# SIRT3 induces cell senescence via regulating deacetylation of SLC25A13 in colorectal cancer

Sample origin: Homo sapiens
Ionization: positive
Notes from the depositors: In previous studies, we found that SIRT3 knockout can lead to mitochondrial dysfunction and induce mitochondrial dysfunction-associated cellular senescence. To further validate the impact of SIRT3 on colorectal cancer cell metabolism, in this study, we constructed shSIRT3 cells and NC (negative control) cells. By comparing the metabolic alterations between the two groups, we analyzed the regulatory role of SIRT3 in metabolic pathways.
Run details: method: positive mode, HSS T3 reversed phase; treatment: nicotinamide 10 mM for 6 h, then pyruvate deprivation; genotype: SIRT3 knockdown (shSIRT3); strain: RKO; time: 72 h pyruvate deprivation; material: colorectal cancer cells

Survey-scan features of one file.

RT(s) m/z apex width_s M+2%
131 97.1012 8.9e5 37 -
131 134.0454 7.5e5 4 -
131 759.1327 7.5e5 8 -
131 109.0507 6.3e5 7 -
131 84.0821 4.4e5 7 -
132 454.1529 2.6e6 6 -
132 126.0545 2.3e6 14 -
132 627.1383 1.3e6 7 -
132 128.0449 1.3e6 12 -
132 96.8410 7.6e5 8 -
132 475.1059 5.0e5 4 -
132 133.0259 4.3e5 11 -
133 150.0513 1.7e6 10 -
133 184.0455 1.3e6 9 -
133 365.1106 1.3e6 9 -
133 168.0496 6.8e5 19 -
134 114.0377 3.2e6 28 -
134 459.1379 2.9e6 9 -
134 151.9963 2.1e6 9 -
134 417.1217 1.6e6 9 -
134 150.0684 3.9e5 5 -
134 105.0004 3.7e5 12 -
135 476.0901 2.8e6 8 -
135 487.1758 2.4e6 7 -
135 373.1026 1.3e6 31 -
135 317.1009 1.1e6 18 -
135 150.0659 9.6e5 8 -
135 113.0299 6.8e5 16 -
135 149.9978 6.1e5 7 -
135 366.0945 4.8e5 9 -
136 266.0732 1.4e6 6 -
136 112.0391 8.7e5 41 -
136 95.0240 7.1e5 12 -
136 498.0718 6.3e5 5 -
136 217.1286 5.3e5 4 -
137 172.0394 4.4e6 5 -
137 87.0265 2.4e6 14 -
137 134.0307 6.4e5 14 -
137 212.9582 5.7e5 7 -
137 158.1167 5.4e5 10 -
137 139.1111 5.1e5 27 -
137 144.0471 4.1e5 23 -
137 265.2511 4.1e5 21 -
137 284.2649 4.0e5 41 -
137 79.0215 4.6e6 12 -
137 143.0332 3.1e6 103 -
137 99.0441 2.4e6 57 -
137 88.0759 2.2e6 134 -
137 96.0081 2.0e6 7 -
137 151.0572 1.9e6 14 -
137 474.0916 1.8e6 5 -
137 129.0541 1.5e6 57 -
137 114.0313 9.5e5 7 -
137 156.0647 8.9e5 347 -
137 128.1066 7.9e5 80 -
137 85.0109 6.5e5 14 -
137 426.0883 5.9e5 8 -
137 214.9964 4.2e5 6 -
137 167.0919 4.1e5 8 -
137 124.0752 3.8e5 17 -
137 120.9658 3.7e5 10 -
137 188.0908 3.6e5 27 -
138 229.9609 6.5e5 9 -
138 188.0342 5.8e5 8 -
138 156.0760 5.7e5 21 -
138 652.0481 4.7e5 14 -
138 362.9831 4.3e5 10 -
138 219.0963 3.8e5 10 -
139 347.0231 3.4e6 9 -
139 190.1064 4.8e5 22 -
139 369.0049 3.8e5 6 -
140 126.0545 2.2e6 22 -
140 269.0729 2.1e6 7 -
140 138.0543 1.1e6 16 -
141 247.0911 3.0e6 7 -
141 115.0499 2.1e6 15 -
141 362.0648 1.4e6 12 -
141 202.0699 1.1e6 6 -
141 348.1381 6.3e5 5 -
141 632.1231 5.6e5 10 -
141 225.1303 5.5e5 29 -
141 105.1103 4.3e5 14 -
141 310.1111 3.8e5 11 -
142 454.0831 5.5e5 4 -
142 262.1271 4.2e5 12 -
142 322.9910 4.1e5 12 -
142 155.0695 4.1e5 19 -
142 290.1329 4.0e5 14 -
142 378.0596 3.7e5 6 -
142 131.0697 3.5e5 16 -
143 250.1271 4.5e6 15 -
143 206.0471 7.7e5 10 -
143 152.0311 4.5e6 10 -
143 232.1167 1.3e6 13 -
143 418.1056 3.8e5 10 -
144 267.0573 5.3e6 9 -
144 209.0546 3.0e6 9 -
144 259.0911 1.5e6 8 -
144 155.0443 1.4e6 9 -
144 108.0442 1.4e6 27 -
144 280.1375 1.1e6 14 -
144 179.0441 7.7e5 8 -
144 141.0539 4.5e5 19 -
144 302.0982 4.3e5 7 -
144 123.0800 3.8e5 20 -
144 186.1115 3.8e5 12 -
144 166.0493 3.6e5 45 -
145 110.0599 2.1e6 84 -
145 428.0343 1.3e6 18 -
145 242.6407 6.2e5 10 -
145 125.0229 5.8e5 349 -
145 445.1174 3.8e5 17 -
145 249.1067 3.8e5 10 -
146 168.0647 4.4e6 10 -
146 93.0547 1.6e6 65 -
146 100.0393 1.2e6 94 -
146 122.0597 6.9e5 348 -
146 440.1308 6.7e5 19 -
146 230.0647 4.0e5 12 -
147 140.0699 7.9e5 24 -
147 113.0594 7.5e5 16 -
147 615.1497 5.6e5 5 -
148 176.0908 1.4e6 17 -
148 346.0454 8.8e5 15 -
148 274.0906 3.8e5 13 -
149 111.0439 1.1e6 94 -
149 282.0991 8.0e5 26 -
149 352.0527 5.1e5 16 -
149 182.0804 3.5e5 14 -
150 97.0761 4.1e5 14 -
150 152.0628 3.9e5 8 -
151 459.1379 2.4e6 10 -
151 100.0757 1.5e6 75 -
151 113.0594 6.8e5 12 -
151 174.1116 6.2e5 20 -
151 76.0219 1.1e6 9 -
151 361.1806 1.1e6 6 -
151 637.1534 7.6e5 8 -
151 380.1290 6.0e5 6 -
151 291.0627 5.7e5 8 -
151 245.0577 5.2e5 6 -
151 76.0207 4.9e5 9 -
152 615.1713 5.8e6 4 11
152 179.0475 2.4e6 8 -
152 233.0578 1.6e6 8 -
152 162.0209 8.7e5 7 -
152 243.1327 7.0e5 8 -
152 111.0551 6.0e5 23 -
152 77.0217 5.3e5 9 -
152 915.1658 5.0e5 13 -
152 290.0790 4.7e5 5 -
152 96.8416 3.6e5 25 -
153 118.0859 5.0e6 14 -
153 159.0269 4.2e6 4 -
153 123.0498 1.8e6 4 -
153 123.0476 8.1e5 7 -
153 160.0960 6.5e5 31 -
153 286.0953 5.3e5 8 -
153 90.5260 4.1e5 13 -
153 142.0314 4.1e5 7 -
153 233.0755 3.9e5 10 -
154 124.0519 3.1e6 5 -
154 123.0501 3.0e6 6 -
154 172.0959 6.8e5 35 -
155 228.0830 4.2e5 23 -
156 80.0497 4.4e6 6 -
156 96.0444 2.6e6 5 -
156 310.0753 1.1e6 11 -
156 90.0915 1.1e6 55 -
156 178.0853 4.1e5 18 -
157 138.0422 3.1e6 5 -
157 114.0547 2.2e6 46 -
157 156.1011 3.7e5 22 -
158 184.0570 4.8e5 11 -
158 78.0340 4.0e5 6 -
159 99.0441 2.3e6 41 -
159 79.0417 1.1e6 8 -
159 185.0912 6.4e5 18 -
159 166.0856 4.3e5 7 -
159 98.0965 1.4e6 35 -
159 108.0443 1.2e6 7 -
159 81.0337 6.4e5 40 -
159 406.1434 5.1e5 4 -
159 127.0748 4.4e5 45 -
160 87.0442 2.3e6 403 -
160 114.0911 6.9e5 388 -
160 244.1279 4.2e5 19 -
161 288.0935 1.3e6 16 -
161 97.0397 4.9e5 47 -
161 142.0857 4.7e5 28 -
162 101.0961 4.7e6 76 -
162 79.0181 3.7e5 10 -
163 81.0701 5.3e6 54 -
163 91.0543 1.2e6 94 -
163 113.0231 8.5e5 36 -
163 237.2200 4.7e5 53 -
163 99.5312 4.1e5 9 -
164 364.1342 1.6e6 9 -
164 228.0966 1.0e6 9 -
164 131.9738 4.4e5 12 -
165 146.0522 7.9e5 19 -
165 461.0791 5.0e5 17 -
166 137.0396 3.5e6 9 -
166 90.9478 2.1e6 50 -
166 271.2252 5.6e5 7 -
166 186.9801 5.1e5 24 -
166 151.0608 3.6e5 8 -
166 151.1110 3.5e5 14 -
167 108.0442 1.2e6 10 -
167 113.0594 6.8e5 15 -
167 230.1124 5.1e5 11 -
167 154.0492 5.0e5 4 -
168 520.0969 1.1e6 18 -
168 190.1064 4.9e5 21 -
168 424.0995 4.8e5 14 -
168 394.0876 4.4e5 10 -
168 181.9499 3.8e5 5 -
168 147.0645 3.7e5 49 -
169 186.9553 5.0e5 18 -
170 137.0399 4.9e6 17 -
170 118.0860 4.4e6 23 -
170 192.0857 7.0e5 12 -
170 115.0751 5.0e5 11 -
170 185.1276 4.0e5 5 -
171 102.0913 3.7e6 72 -
171 174.0753 6.3e5 23 -
171 159.0644 3.9e5 9 -
172 110.0347 2.1e6 16 -
172 158.0804 1.9e6 44 -
172 129.0541 1.1e6 31 -
172 139.0746 3.7e5 48 -
172 235.0213 3.7e5 4 -
173 331.2823 3.8e5 5 -
173 88.0233 3.6e5 4 -
174 114.0659 2.5e6 12 -
174 176.9711 6.2e5 26 -
174 146.9607 4.5e5 19 -
174 94.0652 3.9e5 4 -
174 101.0960 4.1e6 3 -
174 143.0808 3.9e5 14 -
175 320.0892 4.1e6 19 -
175 131.0332 6.9e5 16 -
175 82.0735 6.0e5 45 -
175 257.2460 4.2e5 5 -
176 110.0347 2.3e6 3 -
176 158.1532 7.0e5 14 -
176 161.9687 4.3e5 7 -
177 119.0349 3.3e6 19 -
177 194.1166 7.5e5 71 -
177 798.0392 4.0e5 5 -
177 137.0794 3.5e5 14 -
178 137.0958 2.0e6 7 -
178 162.0576 7.0e5 17 -
178 371.9990 4.5e5 14 -
179 328.1042 5.8e5 8 -
179 79.0182 4.4e5 11 -
180 224.0766 5.6e6 28 -
180 137.1318 3.2e6 260 -
180 136.9924 2.7e6 6 -
180 360.1143 8.6e5 18 -
180 139.0384 7.5e5 88 -
180 281.2460 5.0e5 28 -
180 208.0627 4.6e5 12 -
181 110.0347 2.9e6 4 -
181 87.0806 2.5e6 94 -
181 233.1120 5.1e5 11 -
181 141.0903 4.1e5 40 -
181 390.0094 4.1e5 5 -
182 175.0008 5.6e6 15 -
182 119.0349 4.9e6 5 -
182 182.1027 2.3e6 33 -
182 311.0383 1.6e6 9 -
182 137.0585 1.1e6 12 -
182 200.9712 8.6e5 5 -
182 236.9693 8.2e5 7 -
182 296.0613 7.2e5 4 -
182 362.9782 5.8e5 7 -
182 148.0597 5.8e5 44 -
182 277.9725 4.8e5 7 -
182 160.0241 4.6e5 8 -
182 281.9666 4.2e5 9 -
182 746.1275 3.9e5 12 -
183 152.0312 2.0e6 16 -
183 253.9718 1.0e6 23 -
183 224.0374 4.3e5 6 -
183 184.0725 3.9e5 9 -
183 266.0869 4.2e6 7 -
183 94.0400 1.0e6 17 -
183 229.9735 5.6e5 14 -
183 246.9760 4.6e5 4 -
183 199.1067 3.9e5 6 -
184 96.8414 5.7e5 3 -
185 744.1229 3.8e6 15 -
185 274.0796 1.5e6 14 -
185 129.0540 1.1e6 5 -
185 373.0069 5.3e5 6 -
185 155.0556 5.2e5 8 -
185 136.0377 4.0e5 12 -
186 541.0447 7.3e5 13 -
186 136.8386 6.9e5 7 -
186 797.0335 5.3e5 7 -
186 137.2515 4.5e5 9 -
187 206.0648 1.8e6 9 -
187 162.0754 1.3e6 24 -
187 112.0391 7.9e5 300 -
187 145.1216 4.7e5 6 -
188 172.0595 3.3e6 9 -
188 126.0545 2.3e6 31 -
188 255.2304 1.3e6 388 -
189 126.0658 4.3e6 9 -
189 290.1330 8.3e5 7 -
189 119.0852 7.0e5 66 -
190 85.0286 3.1e6 29 -
190 271.2253 3.7e5 30 -
190 144.0648 2.8e6 44 -
190 110.0599 1.9e6 44 -
190 129.0541 1.2e6 293 -
190 427.3759 4.9e5 18 -
190 111.0802 4.8e5 17 -
190 124.0753 4.2e5 25 -
190 153.0902 3.6e5 16 -
191 215.1380 3.8e5 29 -
192 87.0806 2.1e6 6 -
192 138.0540 1.9e6 39 -
192 100.0393 1.1e6 9 -
192 248.1479 5.0e5 8 -
192 130.9660 4.5e5 67 -
193 152.0699 2.3e6 9 -
193 102.9702 9.8e5 21 -
193 186.9801 5.9e5 25 -
193 169.0964 4.0e5 16 -
194 98.9842 3.2e6 15 -
194 171.1483 2.5e6 12 -
194 90.9478 2.3e6 37 -
194 134.0594 5.0e5 10 -
194 206.0471 4.6e5 9 -
195 158.0917 3.8e5 10 -
196 156.0760 1.5e6 10 -
196 140.0699 7.6e5 20 -
197 364.0631 5.5e6 15 -
197 103.0389 3.1e6 32 -
197 282.0991 6.7e5 24 -
198 280.0834 1.3e6 27 -
199 97.0648 7.8e5 348 -
199 180.0646 6.5e5 176 -
199 181.9499 5.6e5 12 -
199 154.0492 3.7e5 19 -
199 302.1091 7.5e5 10 -
199 308.5810 3.8e5 17 -
200 298.0938 2.6e6 26 -
200 405.0072 1.2e6 34 -
200 344.0894 5.4e5 7 -
200 445.1175 4.5e5 15 -
201 101.0961 4.8e6 28 -
201 102.0549 3.2e6 13 -
201 87.0806 2.7e6 19 -
201 652.0487 4.8e5 17 -
203 118.0859 3.2e6 7 -
203 366.0945 2.3e6 9 -
204 136.0751 4.7e6 5 -
204 132.0961 2.1e6 10 -
204 349.0524 1.3e6 18 -
204 230.0647 4.4e5 13 -
206 137.0397 8.2e5 11 -
206 119.0350 3.6e5 14 -
207 84.0446 6.1e6 4 -
207 369.3494 6.5e5 9 -
207 625.1118 5.8e5 27 -
208 318.1179 5.3e6 18 -
208 202.1791 5.0e6 10 -
208 630.0671 4.1e6 46 -
208 269.1422 1.7e6 20 -
208 660.9964 1.4e6 41 16
209 118.0860 3.5e6 7 -
209 140.0698 8.4e5 3 -
209 646.0381 5.0e5 19 -
211 102.0913 3.6e6 26 -
211 138.0542 3.1e6 18 -
211 319.1215 8.9e5 17 -
211 86.0940 6.2e5 8 -
211 610.6205 4.6e5 11 -
211 190.1065 4.2e5 5 -
211 86.1225 3.7e5 17 -
212 101.0233 3.2e6 23 -
212 115.0751 7.4e5 39 -
213 157.0851 4.1e5 5 -
213 182.0721 3.7e5 13 -
214 118.0859 3.3e6 4 -
214 121.0645 1.7e6 47 -
214 140.0698 8.1e5 11 -
214 186.0752 3.4e6 65 -
214 610.0903 1.1e6 51 -
214 132.0931 8.7e5 9 -
215 123.0437 4.7e6 15 -
215 132.0960 3.2e6 15 -
215 132.0532 1.0e6 16 -
215 631.0705 1.0e6 42 -
215 470.1411 8.6e5 12 -
215 137.0397 3.7e5 5 -
216 195.1219 5.2e5 13 -
